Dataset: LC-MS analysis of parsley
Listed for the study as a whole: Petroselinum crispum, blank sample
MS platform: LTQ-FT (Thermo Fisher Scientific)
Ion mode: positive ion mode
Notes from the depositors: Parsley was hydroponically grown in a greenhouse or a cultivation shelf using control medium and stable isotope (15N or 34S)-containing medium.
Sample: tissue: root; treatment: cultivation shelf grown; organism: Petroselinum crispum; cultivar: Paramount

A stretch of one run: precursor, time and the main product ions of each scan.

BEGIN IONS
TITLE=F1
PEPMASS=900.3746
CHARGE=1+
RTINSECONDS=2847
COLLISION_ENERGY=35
883.527 13
882.466 16
813.465 25
785.454 41
758.454 14
717.277 19
716.300 62
606.348 20
580.318 22
465.344 13
390.181 14
330.188 100
275.102 13
261.130 14
END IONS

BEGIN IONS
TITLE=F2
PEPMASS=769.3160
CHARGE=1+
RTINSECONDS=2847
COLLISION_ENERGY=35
752.352 100
751.312 47
734.443 10
733.693 9
726.815 3
721.809 8
704.575 4
690.257 4
688.690 4
650.725 2
641.549 5
417.158 2
249.275 4
247.043 3
END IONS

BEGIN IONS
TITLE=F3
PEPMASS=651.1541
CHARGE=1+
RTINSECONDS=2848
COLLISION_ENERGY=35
521.278 13
520.167 100
519.278 30
434.244 4
433.168 2
404.197 6
403.256 4
314.214 1
313.277 1
273.176 5
272.107 59
271.096 60
END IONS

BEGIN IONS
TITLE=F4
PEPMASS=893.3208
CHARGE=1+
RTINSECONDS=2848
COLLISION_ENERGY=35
877.505 31
875.405 100
867.601 36
840.432 29
818.801 33
761.490 25
745.474 30
743.805 23
730.566 26
717.596 53
678.274 27
617.398 35
601.311 27
507.587 25
END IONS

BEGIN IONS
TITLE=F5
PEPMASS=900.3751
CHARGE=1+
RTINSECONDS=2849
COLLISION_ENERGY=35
882.452 20
813.462 35
785.442 36
758.500 14
716.303 65
606.470 17
604.411 13
580.357 24
535.208 11
507.173 12
390.268 13
330.194 100
275.140 16
261.171 15
END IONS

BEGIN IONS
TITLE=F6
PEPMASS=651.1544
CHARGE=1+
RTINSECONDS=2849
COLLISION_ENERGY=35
521.193 16
520.211 100
519.369 33
434.237 2
433.237 1
405.272 2
404.211 8
403.160 4
314.306 1
313.154 1
273.086 5
272.114 52
271.131 59
END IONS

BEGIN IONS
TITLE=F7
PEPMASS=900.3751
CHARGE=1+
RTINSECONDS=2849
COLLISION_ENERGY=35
883.567 14
882.456 19
813.469 17
786.432 14
785.372 35
717.371 17
716.317 63
606.428 16
604.245 13
580.355 26
331.300 18
330.207 100
275.253 16
261.142 17
END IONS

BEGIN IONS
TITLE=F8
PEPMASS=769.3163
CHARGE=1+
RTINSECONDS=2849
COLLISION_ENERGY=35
757.956 3
752.428 91
751.309 100
739.560 6
734.893 4
734.271 9
733.361 14
721.877 7
720.948 5
638.035 3
582.550 5
267.001 4
249.240 7
235.085 3
END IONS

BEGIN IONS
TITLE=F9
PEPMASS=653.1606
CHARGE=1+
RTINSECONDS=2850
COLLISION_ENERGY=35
521.158 14
520.142 100
519.167 24
434.222 2
405.296 1
404.196 7
403.143 4
273.037 5
272.091 47
271.087 47
END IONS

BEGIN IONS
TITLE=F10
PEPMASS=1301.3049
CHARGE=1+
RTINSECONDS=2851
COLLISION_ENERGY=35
753.937 100
END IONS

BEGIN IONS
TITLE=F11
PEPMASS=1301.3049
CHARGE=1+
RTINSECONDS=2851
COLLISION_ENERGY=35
1266.614 89
981.289 58
869.425 100
851.499 67
END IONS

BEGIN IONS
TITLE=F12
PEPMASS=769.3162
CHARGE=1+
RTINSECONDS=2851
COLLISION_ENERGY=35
752.362 100
751.380 100
750.754 9
739.324 6
738.192 7
734.217 13
733.246 8
725.710 2
722.314 6
721.464 9
704.452 2
703.364 3
641.307 3
377.144 2
END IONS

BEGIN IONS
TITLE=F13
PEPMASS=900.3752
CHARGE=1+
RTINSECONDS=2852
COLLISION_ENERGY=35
883.420 17
882.448 22
813.419 27
785.437 36
758.458 14
717.318 23
716.286 61
606.380 14
580.296 27
535.175 15
390.224 18
331.285 16
330.231 100
261.133 14
END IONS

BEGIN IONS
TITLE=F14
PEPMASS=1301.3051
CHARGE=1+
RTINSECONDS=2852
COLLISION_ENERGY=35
1272.242 100
642.970 7
END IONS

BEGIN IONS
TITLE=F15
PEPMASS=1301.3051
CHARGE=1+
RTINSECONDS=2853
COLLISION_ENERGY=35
1257.903 100
1139.944 80
END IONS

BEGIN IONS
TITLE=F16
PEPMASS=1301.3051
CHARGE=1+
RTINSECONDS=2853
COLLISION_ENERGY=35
1275.786 36
1264.535 54
1254.231 99
1154.440 100
END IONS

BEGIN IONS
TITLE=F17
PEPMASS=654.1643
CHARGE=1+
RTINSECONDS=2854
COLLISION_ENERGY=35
522.281 17
521.197 100
520.336 41
519.162 16
405.283 8
404.270 5
403.183 4
314.219 1
313.141 1
274.194 3
273.099 27
272.156 33
271.163 44
END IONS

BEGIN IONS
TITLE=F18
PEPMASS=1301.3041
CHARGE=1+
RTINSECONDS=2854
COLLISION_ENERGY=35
1274.203 100
1240.880 85
1109.061 41
651.238 48
END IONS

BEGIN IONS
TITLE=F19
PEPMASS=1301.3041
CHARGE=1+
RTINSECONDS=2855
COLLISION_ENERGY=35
1151.705 26
1061.023 30
1037.356 100
END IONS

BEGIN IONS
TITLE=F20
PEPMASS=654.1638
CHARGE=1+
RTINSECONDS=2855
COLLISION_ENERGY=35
563.151 2
522.258 13
521.189 100
520.367 39
519.163 18
406.304 1
405.199 9
404.176 5
403.141 3
313.217 1
274.015 1
273.078 28
272.086 34
271.143 50
END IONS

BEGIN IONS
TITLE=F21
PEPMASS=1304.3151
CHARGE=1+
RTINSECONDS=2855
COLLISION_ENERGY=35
1267.496 21
927.118 100
787.934 69
END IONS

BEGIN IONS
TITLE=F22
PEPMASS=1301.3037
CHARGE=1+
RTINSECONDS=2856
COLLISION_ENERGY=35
1259.073 88
1214.749 100
1147.228 81
END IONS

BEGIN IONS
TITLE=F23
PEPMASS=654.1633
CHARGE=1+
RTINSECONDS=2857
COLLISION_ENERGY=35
522.228 16
521.200 100
520.345 36
519.292 24
405.295 8
404.179 5
403.242 4
315.162 1
314.197 1
313.215 1
274.105 2
273.073 31
272.091 36
271.077 44
END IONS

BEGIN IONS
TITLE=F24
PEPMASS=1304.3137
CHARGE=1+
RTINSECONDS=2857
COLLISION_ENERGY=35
985.622 79
873.898 100
END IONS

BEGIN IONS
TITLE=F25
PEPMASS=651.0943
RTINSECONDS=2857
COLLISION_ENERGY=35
519.185 100
403.225 7
313.198 1
271.096 72
END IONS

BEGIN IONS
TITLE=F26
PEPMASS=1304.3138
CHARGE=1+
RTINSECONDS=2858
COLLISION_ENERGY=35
923.427 50
563.446 100
END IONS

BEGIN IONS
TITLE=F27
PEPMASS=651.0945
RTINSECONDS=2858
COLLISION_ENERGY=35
519.223 100
403.312 7
313.250 2
271.101 82
END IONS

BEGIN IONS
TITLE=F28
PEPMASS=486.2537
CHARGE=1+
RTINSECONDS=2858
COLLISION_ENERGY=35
468.995 10
468.307 36
467.424 16
421.130 17
413.159 9
411.281 9
396.087 8
385.127 10
339.027 87
338.357 19
320.841 100
302.815 16
292.965 9
162.912 26
END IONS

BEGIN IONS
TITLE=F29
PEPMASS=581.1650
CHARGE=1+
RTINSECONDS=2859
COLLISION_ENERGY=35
563.309 96
562.363 100
554.823 9
545.291 49
544.444 8
537.403 12
531.756 13
453.747 8
452.508 20
451.431 7
421.502 26
413.135 14
405.448 12
305.208 17
END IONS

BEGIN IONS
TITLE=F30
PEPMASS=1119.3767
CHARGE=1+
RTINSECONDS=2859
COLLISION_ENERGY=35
1090.602 86
1080.054 100
986.943 94
881.798 47
645.498 45
332.168 15
END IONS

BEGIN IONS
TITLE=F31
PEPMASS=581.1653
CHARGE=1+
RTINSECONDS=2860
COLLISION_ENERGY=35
572.400 17
563.388 72
562.553 100
559.845 15
545.209 52
537.319 16
519.196 22
503.294 16
453.325 14
452.479 24
429.286 14
426.433 11
315.230 12
305.244 14
END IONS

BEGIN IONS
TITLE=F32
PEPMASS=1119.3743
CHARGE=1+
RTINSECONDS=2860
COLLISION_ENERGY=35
1101.492 41
978.148 51
877.956 19
873.843 31
699.103 17
687.709 100
645.286 17
565.208 44
559.421 21
521.103 25
392.250 10
END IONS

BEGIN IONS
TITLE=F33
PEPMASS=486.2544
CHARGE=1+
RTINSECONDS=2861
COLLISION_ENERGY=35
468.504 24
467.387 9
442.306 4
440.873 4
407.357 9
356.215 3
338.937 100
320.884 96
320.202 15
302.751 12
292.731 10
176.913 3
162.953 21
144.937 6
END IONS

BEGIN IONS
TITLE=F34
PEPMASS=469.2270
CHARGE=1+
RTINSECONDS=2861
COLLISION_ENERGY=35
451.365 96
450.484 100
446.686 10
437.245 28
425.389 8
406.287 13
404.710 12
395.447 9
333.319 8
325.082 11
309.126 11
307.183 12
255.238 9
221.039 14
END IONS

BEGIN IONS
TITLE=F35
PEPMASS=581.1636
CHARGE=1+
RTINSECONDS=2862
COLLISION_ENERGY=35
571.686 10
563.309 100
562.310 55
545.297 49
544.617 13
535.405 10
519.368 13
517.058 10
515.405 10
513.385 10
452.307 22
451.313 7
449.336 7
421.161 12
END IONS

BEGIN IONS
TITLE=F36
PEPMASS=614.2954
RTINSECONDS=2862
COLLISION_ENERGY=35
596.269 39
583.307 42
551.489 36
544.325 42
523.603 67
520.563 33
494.497 63
489.163 55
484.199 100
482.121 46
479.472 71
459.116 39
449.127 100
244.164 59
END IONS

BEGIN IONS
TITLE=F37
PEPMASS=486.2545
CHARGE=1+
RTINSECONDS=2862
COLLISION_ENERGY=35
477.059 42
471.148 28
468.510 95
467.663 85
459.661 31
458.835 31
454.310 32
450.465 59
383.964 51
363.178 31
338.970 100
321.307 64
320.680 38
273.704 39
END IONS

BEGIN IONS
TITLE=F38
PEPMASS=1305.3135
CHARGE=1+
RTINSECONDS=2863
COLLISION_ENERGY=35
1274.454 43
1124.533 50
1056.285 100
END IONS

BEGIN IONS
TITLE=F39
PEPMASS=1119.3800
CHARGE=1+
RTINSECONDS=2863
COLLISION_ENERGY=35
1100.332 69
1097.371 21
1058.186 40
971.453 43
969.041 56
955.697 16
929.470 12
921.943 30
908.818 57
710.635 9
657.139 51
655.632 35
645.203 65
513.253 100
END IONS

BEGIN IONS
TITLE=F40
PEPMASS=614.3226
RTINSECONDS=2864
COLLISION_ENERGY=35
596.554 100
595.059 29
437.153 53
342.091 64
217.269 43
END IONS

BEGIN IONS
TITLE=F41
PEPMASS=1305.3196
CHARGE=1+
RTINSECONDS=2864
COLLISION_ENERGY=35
1305.390 100
END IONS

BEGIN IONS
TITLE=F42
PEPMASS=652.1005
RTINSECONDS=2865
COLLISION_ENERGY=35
566.188 2
565.166 5
520.191 15
519.179 72
501.321 2
476.119 1
475.176 3
433.158 4
403.128 3
313.066 1
272.087 12
271.124 100
END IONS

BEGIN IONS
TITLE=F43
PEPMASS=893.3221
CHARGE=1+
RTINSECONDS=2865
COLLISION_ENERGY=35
878.234 100
875.242 16
862.256 18
850.902 27
850.116 40
842.743 18
834.641 24
792.249 50
765.563 30
714.914 14
713.123 33
649.771 30
643.633 19
355.291 14
END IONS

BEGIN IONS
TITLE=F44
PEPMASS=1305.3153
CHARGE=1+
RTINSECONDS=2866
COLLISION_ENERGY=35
1245.221 23
785.632 34
698.718 100
576.787 29
END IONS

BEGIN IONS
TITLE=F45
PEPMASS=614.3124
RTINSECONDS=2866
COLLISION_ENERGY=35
596.545 100
570.324 73
492.591 35
438.367 32
330.227 50
327.202 20
END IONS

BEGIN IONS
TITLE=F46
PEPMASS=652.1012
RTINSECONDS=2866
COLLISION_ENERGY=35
566.259 1
565.153 5
520.294 13
519.179 65
501.245 1
476.259 2
475.219 5
433.121 5
403.203 2
313.142 1
272.164 12
271.085 100
END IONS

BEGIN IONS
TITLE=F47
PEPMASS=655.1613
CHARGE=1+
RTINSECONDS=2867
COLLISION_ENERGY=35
568.241 10
567.557 4
523.234 12
522.211 100
521.207 49
520.228 24
519.255 5
436.197 6
435.291 4
434.128 4
274.121 39
273.132 64
272.154 95
271.139 76
END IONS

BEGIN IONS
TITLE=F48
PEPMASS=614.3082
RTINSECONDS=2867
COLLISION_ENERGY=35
606.423 37
597.509 22
584.352 11
570.567 13
555.718 77
499.037 84
482.321 24
467.458 31
429.058 15
355.272 25
342.149 100
338.230 8
END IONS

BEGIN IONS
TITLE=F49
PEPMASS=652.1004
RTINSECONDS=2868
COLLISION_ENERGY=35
633.276 2
566.258 2
565.195 7
520.237 14
519.197 63
501.289 2
475.163 3
433.113 6
403.164 3
272.095 12
271.103 100
END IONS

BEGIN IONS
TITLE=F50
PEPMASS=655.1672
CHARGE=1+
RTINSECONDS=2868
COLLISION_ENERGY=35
636.016 3
568.239 14
567.322 3
523.278 14
522.189 95
521.328 48
520.235 28
519.416 8
436.139 5
434.192 3
274.118 37
273.033 73
272.090 100
271.091 77
END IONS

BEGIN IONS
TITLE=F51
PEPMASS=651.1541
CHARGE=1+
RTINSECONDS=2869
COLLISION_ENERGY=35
633.306 2
565.244 6
519.254 58
501.343 1
475.238 5
433.104 6
403.194 2
271.086 100
END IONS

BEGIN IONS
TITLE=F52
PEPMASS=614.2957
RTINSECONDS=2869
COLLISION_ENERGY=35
597.604 57
596.039 46
579.508 34
570.257 62
553.188 27
546.772 35
507.266 21
452.654 34
404.353 29
245.175 100
232.042 35
END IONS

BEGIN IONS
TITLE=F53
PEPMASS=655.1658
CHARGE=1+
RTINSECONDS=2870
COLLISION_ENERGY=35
568.177 14
566.979 4
523.323 11
522.172 97
521.189 36
520.268 25
519.225 5
478.229 5
436.233 7
434.069 4
274.180 44
273.088 61
272.056 100
271.099 79
END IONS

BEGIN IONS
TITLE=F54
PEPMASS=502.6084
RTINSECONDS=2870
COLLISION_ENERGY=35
484.383 100
472.221 11
458.364 38
428.842 14
416.378 18
404.389 16
356.768 11
348.249 16
339.955 11
324.331 17
323.103 10
272.206 28
271.243 32
265.217 16
END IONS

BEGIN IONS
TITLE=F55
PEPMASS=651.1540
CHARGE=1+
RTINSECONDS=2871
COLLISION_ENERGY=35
565.175 5
519.207 59
501.261 2
475.160 4
433.139 5
403.075 1
271.086 100
END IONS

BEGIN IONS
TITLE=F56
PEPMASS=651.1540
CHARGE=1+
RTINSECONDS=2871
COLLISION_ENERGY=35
566.258 1
565.170 5
520.255 13
519.168 60
475.192 3
433.118 5
403.324 1
272.136 11
271.092 100
END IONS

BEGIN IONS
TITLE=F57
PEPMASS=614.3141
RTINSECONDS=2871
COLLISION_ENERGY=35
596.522 58
564.448 62
554.576 27
551.187 30
543.392 20
511.203 100
508.516 84
467.361 26
406.489 82
374.368 36
370.380 46
334.331 60
307.273 73
END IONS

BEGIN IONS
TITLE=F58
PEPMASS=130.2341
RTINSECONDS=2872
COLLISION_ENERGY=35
102.046 2
83.947 100
END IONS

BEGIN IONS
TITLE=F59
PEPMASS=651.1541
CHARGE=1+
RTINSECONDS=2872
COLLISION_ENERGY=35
633.154 1
565.209 5
519.235 55
501.208 1
475.280 3
433.122 6
403.299 2
271.082 100
END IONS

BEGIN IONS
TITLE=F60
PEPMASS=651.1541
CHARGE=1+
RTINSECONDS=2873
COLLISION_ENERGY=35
633.129 1
566.065 2
565.243 6
520.162 15
519.176 69
501.187 1
475.308 3
434.163 2
433.203 6
403.169 2
313.071 1
272.164 16
271.085 100
END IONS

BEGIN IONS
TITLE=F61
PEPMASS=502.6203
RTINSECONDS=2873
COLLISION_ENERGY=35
493.504 38
485.095 40
484.244 35
460.262 15
459.230 30
458.245 62
456.973 17
419.903 21
416.478 21
379.911 32
273.113 29
271.709 100
255.084 23
190.977 31
END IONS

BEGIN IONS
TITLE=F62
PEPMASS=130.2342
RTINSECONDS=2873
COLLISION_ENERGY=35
101.989 1
83.925 100
END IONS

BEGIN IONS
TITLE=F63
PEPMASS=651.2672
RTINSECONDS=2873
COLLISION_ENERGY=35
565.215 7
519.134 64
501.246 1
475.217 3
433.119 6
403.130 2
271.087 100
END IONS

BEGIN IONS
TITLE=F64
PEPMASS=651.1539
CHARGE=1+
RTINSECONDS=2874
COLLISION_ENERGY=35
566.179 2
565.160 7
520.204 15
519.186 63
501.274 1
475.257 3
433.095 5
403.291 2
313.150 1
272.118 12
271.106 100
END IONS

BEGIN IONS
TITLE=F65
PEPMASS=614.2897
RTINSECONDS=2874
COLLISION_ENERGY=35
596.737 27
555.357 24
539.536 7
494.713 13
452.409 100
415.317 13
406.205 12
333.678 60
307.240 35
END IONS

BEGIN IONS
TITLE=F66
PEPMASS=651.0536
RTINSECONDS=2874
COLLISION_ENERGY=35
607.216 1
565.095 6
519.248 62
501.283 1
475.189 4
433.200 6
403.148 1
313.114 1
271.094 100
END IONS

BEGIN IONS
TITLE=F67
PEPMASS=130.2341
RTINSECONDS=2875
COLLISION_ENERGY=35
101.910 2
83.961 100
END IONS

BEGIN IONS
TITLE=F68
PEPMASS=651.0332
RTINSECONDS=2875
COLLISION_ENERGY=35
565.262 5
519.260 59
501.295 1
475.208 4
433.119 4
403.279 2
313.070 1
271.089 100
END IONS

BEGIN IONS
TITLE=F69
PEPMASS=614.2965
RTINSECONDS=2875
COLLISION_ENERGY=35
307.587 100
END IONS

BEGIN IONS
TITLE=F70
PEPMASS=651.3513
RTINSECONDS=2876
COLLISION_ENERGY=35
633.206 1
565.186 6
519.254 63
501.258 2
475.138 4
433.144 6
403.258 2
313.172 1
271.069 100
END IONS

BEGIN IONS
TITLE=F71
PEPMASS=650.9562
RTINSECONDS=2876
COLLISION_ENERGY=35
565.155 5
519.186 60
501.208 2
475.168 4
433.171 7
403.221 2
271.155 100
END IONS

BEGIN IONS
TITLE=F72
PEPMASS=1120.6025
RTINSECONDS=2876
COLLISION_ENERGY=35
1023.247 95
1006.111 25
990.350 100
970.272 28
890.308 45
835.899 9
721.972 29
598.531 54
468.388 17
447.367 41
END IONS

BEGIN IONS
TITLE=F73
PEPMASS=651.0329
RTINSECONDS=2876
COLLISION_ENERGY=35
565.244 6
519.159 59
501.236 2
475.254 4
433.116 5
403.147 2
271.049 100
END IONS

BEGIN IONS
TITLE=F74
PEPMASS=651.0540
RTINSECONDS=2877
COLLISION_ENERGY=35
565.241 7
519.250 58
501.226 1
475.176 3
433.138 6
403.197 2
271.075 100
END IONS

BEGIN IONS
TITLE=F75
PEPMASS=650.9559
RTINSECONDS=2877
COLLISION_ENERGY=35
565.157 5
519.183 57
501.133 1
475.213 4
433.226 5
403.249 1
271.097 100
END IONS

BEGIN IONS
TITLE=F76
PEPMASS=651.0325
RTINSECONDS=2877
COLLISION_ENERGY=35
565.290 6
519.185 63
501.093 2
475.269 2
433.099 6
403.194 2
271.070 100
END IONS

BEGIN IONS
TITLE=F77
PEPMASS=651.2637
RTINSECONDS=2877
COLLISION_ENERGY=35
565.237 7
519.254 65
501.149 1
475.346 4
433.198 4
403.154 1
271.065 100
END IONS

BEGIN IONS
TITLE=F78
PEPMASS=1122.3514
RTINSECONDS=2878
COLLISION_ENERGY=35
991.278 11
990.082 100
969.994 8
891.220 7
890.157 48
879.222 11
878.031 22
790.291 8
779.251 5
778.211 8
767.310 4
766.293 7
678.098 4
575.155 4
END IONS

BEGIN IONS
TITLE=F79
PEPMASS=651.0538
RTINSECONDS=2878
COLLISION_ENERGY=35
633.090 1
607.358 1
565.196 4
519.254 66
501.171 2
475.214 3
433.131 6
403.214 2
313.045 2
271.067 100
END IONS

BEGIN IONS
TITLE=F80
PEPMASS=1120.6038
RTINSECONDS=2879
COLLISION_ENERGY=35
902.762 100
878.101 94
863.928 100
END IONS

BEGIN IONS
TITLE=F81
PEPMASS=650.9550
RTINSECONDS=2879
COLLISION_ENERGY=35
565.144 7
519.170 56
501.178 1
475.228 4
433.232 6
403.143 2
313.170 1
271.099 100
END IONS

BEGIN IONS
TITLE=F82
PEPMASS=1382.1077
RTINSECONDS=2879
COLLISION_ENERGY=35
1363.503 10
1323.253 96
989.219 100
981.071 68
END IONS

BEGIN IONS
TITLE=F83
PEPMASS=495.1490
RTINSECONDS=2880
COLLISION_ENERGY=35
477.263 5
459.150 4
457.319 3
450.499 3
449.311 4
421.045 3
379.147 3
366.251 2
347.382 3
346.233 3
307.194 2
269.218 2
247.239 100
228.791 3
END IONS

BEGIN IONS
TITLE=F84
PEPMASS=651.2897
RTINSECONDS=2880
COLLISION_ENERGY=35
565.192 6
519.186 57
501.272 2
475.243 3
433.225 6
403.268 2
313.244 1
271.063 100
END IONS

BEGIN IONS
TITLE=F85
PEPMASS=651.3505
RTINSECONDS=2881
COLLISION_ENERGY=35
565.160 6
519.229 56
501.336 1
475.230 3
433.191 6
403.196 2
313.154 1
271.104 100
END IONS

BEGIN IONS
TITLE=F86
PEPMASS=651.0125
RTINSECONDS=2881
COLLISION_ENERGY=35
633.134 1
565.053 6
519.240 61
501.244 2
475.200 3
433.079 6
403.165 2
271.063 100
END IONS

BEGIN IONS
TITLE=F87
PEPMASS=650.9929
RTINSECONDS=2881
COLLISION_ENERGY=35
633.148 1
565.202 7
519.155 61
501.305 2
475.261 4
433.164 5
403.367 2
313.052 1
271.051 100
END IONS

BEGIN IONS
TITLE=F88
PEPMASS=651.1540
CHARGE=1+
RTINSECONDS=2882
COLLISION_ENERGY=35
567.333 3
566.254 7
565.489 3
521.200 19
520.171 91
519.321 28
502.246 2
476.234 6
475.187 3
434.184 7
433.175 2
273.083 12
272.071 94
271.091 100
END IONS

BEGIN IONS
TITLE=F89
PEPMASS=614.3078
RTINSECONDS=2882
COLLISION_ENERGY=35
597.485 45
596.464 35
595.238 65
585.793 45
532.615 17
485.688 15
477.524 24
459.183 52
416.431 77
403.781 100
355.319 11
292.136 11
END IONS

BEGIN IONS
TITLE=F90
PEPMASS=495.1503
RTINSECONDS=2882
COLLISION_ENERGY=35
477.563 13
458.656 5
451.388 11
448.662 5
322.112 7
284.972 18
284.291 7
283.130 7
257.303 7
253.138 7
247.183 100
245.284 10
200.138 16
199.031 8
END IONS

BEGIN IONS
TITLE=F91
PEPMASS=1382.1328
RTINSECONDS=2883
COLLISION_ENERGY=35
1219.660 40
1125.874 100
954.693 47
909.951 42
END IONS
